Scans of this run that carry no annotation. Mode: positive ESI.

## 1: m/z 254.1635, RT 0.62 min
m/e	70.0601	84.0845	125.0729	167.1178	168.1217	169.1187	194.1336	195.1125	196.1147	254.1618
relative abundance	5	3	12	11	3	4	5	100	11	6

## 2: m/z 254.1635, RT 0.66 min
m/e	95.0828	98.0579	125.0725	126.0717	153.0700	154.0764	167.1154	194.1261	195.1122	196.1152
relative abundance	3	3	11	3	2	3	16	10	100	14

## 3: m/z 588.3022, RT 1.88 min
m/e	173.1281	174.0785	187.1047	202.0811	285.1261	286.1028	288.1482	303.1320	384.1906	471.0692
relative abundance	23	13	100	27	45	26	14	62	18	12

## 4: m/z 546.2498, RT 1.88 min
m/e	112.0703	203.1007	215.1377	216.1376	217.0835	227.0654	230.1091	245.0769	316.1920	332.1426
relative abundance	15	76	100	29	23	25	25	56	22	25

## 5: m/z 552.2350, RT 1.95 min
m/e	136.0793	203.1021	204.1008	212.1339	215.1498	218.1105	244.1298	261.1252	366.1625	393.1216
relative abundance	29	100	21	10	10	10	32	8	13	8

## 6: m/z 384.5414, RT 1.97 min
m/e	70.0662	84.0430	110.0712	155.0938	181.0968	207.1188	235.1180	249.0957	259.1327	266.1215
relative abundance	32	24	100	51	23	22	43	22	72	60

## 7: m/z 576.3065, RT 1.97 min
m/e	110.0728	155.0929	217.1184	235.1172	266.1227	314.1709	315.1649	363.1766	428.2158	500.2448
relative abundance	13	14	63	32	32	100	18	36	13	18

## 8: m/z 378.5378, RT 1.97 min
m/e	86.0953	116.0730	130.0502	136.0730	153.1050	181.0943	229.1573	233.1304	234.1260	279.1375
relative abundance	12	56	17	100	18	12	12	73	28	20

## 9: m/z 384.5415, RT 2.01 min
m/e	110.0710	155.0918	207.1166	209.0900	217.1241	235.1184	249.0991	259.1380	266.1223	363.1762
relative abundance	100	50	20	20	25	36	27	60	70	29

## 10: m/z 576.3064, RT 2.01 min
m/e	110.0695	217.1228	235.1172	259.1368	266.1257	314.1705	315.1596	331.1571	363.1756	428.2110
relative abundance	33	41	31	33	35	100	49	22	38	34

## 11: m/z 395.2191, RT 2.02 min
m/e	110.0710	111.0717	155.0914	197.1259	217.1173	248.1099	266.1222	296.1576	300.1367	328.1321
relative abundance	75	18	100	48	32	17	53	19	17	17

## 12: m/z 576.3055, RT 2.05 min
m/e	217.1255	235.1179	244.1231	245.1281	266.1218	314.1730	323.1698	331.1591	363.1785	428.2106
relative abundance	100	41	57	42	51	78	32	40	42	69

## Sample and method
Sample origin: Pseudomonas aeruginosa
Acquired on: microTOF LC
Genotype: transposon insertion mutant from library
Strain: PA14
Extract: ethyl acetate/methanol
Project: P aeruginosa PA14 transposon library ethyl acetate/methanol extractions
